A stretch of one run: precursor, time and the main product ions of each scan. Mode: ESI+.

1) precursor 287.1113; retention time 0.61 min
72.0094 68
127.0373 96
154.9824 68
158.9796 61
173.9231 60
183.0634 854
196.9930 146
208.9910 77
252.9031 72
287.1118 999

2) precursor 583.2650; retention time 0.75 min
90.9767 171
106.9506 272
158.9641 158
159.0504 55
174.9380 397
191.0766 81
219.0829 999
226.9515 249
235.0569 103
242.9254 919
378.9001 43
387.1703 110
415.1763 103

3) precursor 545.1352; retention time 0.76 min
159.0507 111
164.9204 89
179.0914 148
191.0779 62
194.1748 51
197.1011 252
200.0415 58
205.0924 79
211.9297 59
219.0836 999
220.0872 147
235.0491 232
253.0590 357
255.8560 61
273.0754 56
296.9038 52
341.9696 65
349.1278 608
358.2955 56
367.1370 170
371.2193 65
409.1609 934
431.1417 114
477.1476 197

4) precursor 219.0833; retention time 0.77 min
62.9818 495
86.9930 271
159.0507 999
177.0614 554
219.0834 357

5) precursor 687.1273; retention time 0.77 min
219.0830 999
415.1768 460
483.1634 218

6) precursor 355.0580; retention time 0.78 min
62.9817 43
159.0506 333
177.0613 142
219.0831 999

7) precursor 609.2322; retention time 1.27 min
187.1083 42
254.1620 181
262.1170 69
319.1389 105
320.1471 89
347.1330 57
365.1428 52
416.1936 99
444.1879 77
460.1817 54
461.2142 66
462.1989 303
501.2458 216
518.2121 93
545.2357 999
591.2234 52
609.2376 474

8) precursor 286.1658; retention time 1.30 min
70.0652 58
113.0211 394
143.0318 42
154.0841 428
166.0843 52
171.0506 364
172.0585 228
188.1051 79
196.0948 999
206.1158 107
226.1057 54
250.1058 67
268.1164 59

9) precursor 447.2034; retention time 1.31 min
86.0963 49
158.0263 60
210.0815 122
212.0370 109
224.0972 118
226.1128 999
317.1160 152

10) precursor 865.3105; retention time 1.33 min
221.9462 46
235.0268 59
267.0165 151
279.0169 59
280.0246 573
281.0323 46
286.1264 106
294.1006 55
297.0272 77
339.0374 152
351.0374 492
357.0476 51
410.1113 999
411.0592 155
462.1414 42
470.1317 510
602.1705 58

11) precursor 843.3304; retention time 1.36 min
197.9612 79
200.1282 228
210.1126 275
213.0448 157
218.1390 157
228.1233 192
245.0348 43
246.1338 999
257.0367 43
258.0427 238
259.0502 110
264.1443 425
275.0456 186
283.0508 42
317.0566 93
329.0558 818
371.0666 54
388.1302 281
389.0775 475
430.1401 58
448.1504 304
466.1393 120
526.1601 122
580.1932 69

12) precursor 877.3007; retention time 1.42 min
152.0567 999
153.0596 97
207.9919 51
246.1339 92
258.0425 77
277.9978 654
298.1154 136
299.1176 50
318.0630 42
329.0558 60
337.0708 391
352.0341 251
424.0554 892
483.1281 655
501.1379 122
555.1484 110
615.1678 232

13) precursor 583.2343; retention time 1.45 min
174.0388 928
184.1338 40
200.1287 77
210.1130 43
228.1236 102
240.0535 89
246.1339 278
260.0435 269
261.1240 48
264.1454 60
270.0639 41
286.1271 256
312.0748 247
319.1172 144
320.0627 127
320.0975 999
320.1720 234
371.1493 165
391.1389 187
443.1691 49

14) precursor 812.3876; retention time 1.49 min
127.0874 137
155.0825 75
189.0886 316
226.0946 362
229.1205 348
244.1050 102
245.1629 161
278.1268 294
285.1692 273
286.1309 187
295.1906 115
302.1747 299
303.1799 999
313.2013 114
315.1785 69
327.1797 65
337.2010 551
345.1907 116
355.2114 729
357.1900 509
358.1379 138
363.1799 107
409.2234 161
417.2131 335
469.2450 160
511.2550 165
549.2039 220
568.2793 179

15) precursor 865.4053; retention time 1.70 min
127.0864 144
155.0811 81
187.1075 391
226.1179 49
244.1291 191
283.1404 96
469.2397 999
491.2205 87
492.2243 104
493.2252 80

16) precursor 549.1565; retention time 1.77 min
120.0809 94
151.0080 52
151.9921 95
160.9924 100
163.0081 54
165.9714 176
166.0865 67
175.0082 999
176.0161 48
179.0031 262
179.9871 188
180.9823 50
183.9820 50
188.9875 124
192.9826 58
193.0187 58
206.9982 380
213.1239 46
220.9772 63
221.0140 138
222.0218 67
238.0167 105
294.0822 526
328.1621 45
339.0799 41
340.0877 384
367.0747 45
385.0859 236

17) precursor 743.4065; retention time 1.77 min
127.0885 68
129.1042 90
141.1041 50
155.0841 84
169.1002 101
187.1108 72
204.1384 119
226.1236 54
228.1021 58
229.1337 79
244.1337 560
245.1371 238
254.1549 54
257.1292 155
261.1613 114
297.1982 60
298.2011 56
301.1569 149
302.1591 85
325.1936 135
326.1960 76
342.2198 161
356.2003 64
368.1211 94
369.1255 104
374.2113 999
400.2275 447
401.2302 502

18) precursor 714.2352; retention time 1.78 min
151.9919 57
160.9923 63
165.9713 109
175.0081 608
179.0030 173
179.9869 112
188.9874 78
206.9980 256
220.9771 56
221.0138 103
229.1185 54
238.0165 42
294.0818 554
340.0870 999
367.0737 48
384.0777 49
385.0852 331
549.1548 91

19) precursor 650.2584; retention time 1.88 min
127.0860 43
155.0810 75
189.0866 48
229.1181 103
264.1198 51
292.1273 44
349.1484 116
399.1884 41
422.2047 45
496.2397 161
501.2072 99
529.2372 77
559.2360 78
586.2597 999
650.2627 326

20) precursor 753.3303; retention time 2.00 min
127.0862 51
187.1072 91
234.1124 170
244.1292 95
252.1229 70
262.1072 215
280.1182 999
298.1288 166
452.1817 141
456.2084 54

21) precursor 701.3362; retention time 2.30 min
86.0619 71
86.0982 52
127.0894 58
132.0685 97
143.0849 115
155.0851 80
171.0804 99
187.1122 51
205.0780 99
205.1021 999
223.1133 74
233.0689 75
233.0979 832
245.0881 47
245.1193 509
251.1092 60
269.1205 95
286.1471 46
302.1426 120
318.1897 61
346.1851 441
399.1979 47
403.2089 551
569.3095 51
647.3202 392

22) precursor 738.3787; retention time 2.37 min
86.0612 114
127.0886 715
153.1047 108
155.0840 259
171.0793 173
181.1367 143
187.1110 324
242.1181 247
244.1336 163
268.1344 178
285.1615 115
299.1411 139
311.1776 120
313.1932 140
325.1566 142
339.1726 212
343.2039 95
368.2006 179
370.2163 95
396.1960 600
398.2113 101
450.2441 90
453.2187 121
467.2701 301
477.2550 101
495.2658 999
552.2885 451
584.3160 103

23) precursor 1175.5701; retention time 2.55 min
169.0973 45
171.0766 110
242.1140 70
244.1296 293
301.1514 61
311.1723 48
339.1670 115
388.1840 164
414.1997 999
584.3044 308
592.2741 81

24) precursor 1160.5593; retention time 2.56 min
143.0816 44
171.0767 179
229.1187 644
242.1140 107
268.1299 53
286.1407 63
313.1513 55
388.1838 255
399.1886 999
446.2037 42
517.2402 47
569.2932 219
592.2734 116

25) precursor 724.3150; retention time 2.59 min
85.0409 41
86.0613 71
143.0839 111
171.0795 301
214.1227 52
242.1182 551
255.1177 448
273.1291 50
283.1136 227
285.1617 117
313.1570 334
388.1288 44
388.1910 999
453.1862 98
524.2243 118
595.2639 61
670.2960 97

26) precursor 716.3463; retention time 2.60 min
141.1054 41
169.1012 65
171.0804 104
215.1445 64
221.1340 133
244.1354 363
249.1297 69
268.1360 61
301.1585 75
311.1797 74
339.1752 163
414.1410 64
414.2096 999
662.3323 69

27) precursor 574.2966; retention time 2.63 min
86.0963 9
234.1216 103
263.1763 13
291.1430 34
301.1275 11
335.1692 52
363.1641 11
381.1757 8
404.1913 158
477.2435 29
574.2956 999

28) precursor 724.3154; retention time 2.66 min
86.0612 164
115.0887 68
120.0826 90
127.0885 113
143.0838 224
145.0996 71
155.0837 80
171.0793 516
229.1593 79
242.1182 542
242.1542 392
255.1174 397
260.1286 118
283.1135 238
285.1616 101
313.1569 339
318.1515 110
388.1910 999
399.1960 121
400.2001 139
409.2147 92
412.2275 688
449.2115 125
453.1848 95
524.2227 96
529.2505 93
593.2526 69
670.2949 99

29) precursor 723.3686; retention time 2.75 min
86.0612 132
86.0977 46
116.0724 104
127.0886 172
143.0838 189
155.0839 87
171.0794 203
173.0951 125
183.1525 55
227.1068 55
250.1598 58
284.1304 98
286.1457 464
341.1520 117
399.1330 45
399.1959 999
410.2482 52
425.2232 73
456.2181 323
608.3163 47

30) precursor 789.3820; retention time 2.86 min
143.1180 84
166.0534 43
171.0767 47
199.1080 84
240.1348 127
258.1454 49
263.1065 390
320.1282 94
369.1777 72
433.1760 999
789.3796 129

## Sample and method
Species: Burkholderia
Mass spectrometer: Orbitrap ID-X
Study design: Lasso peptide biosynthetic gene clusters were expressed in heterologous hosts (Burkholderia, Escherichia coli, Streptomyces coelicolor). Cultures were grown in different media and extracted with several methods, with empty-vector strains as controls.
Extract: butanol
Medium: 2S4G
Method: Orbitrap ID-X LC-MS/MS
Data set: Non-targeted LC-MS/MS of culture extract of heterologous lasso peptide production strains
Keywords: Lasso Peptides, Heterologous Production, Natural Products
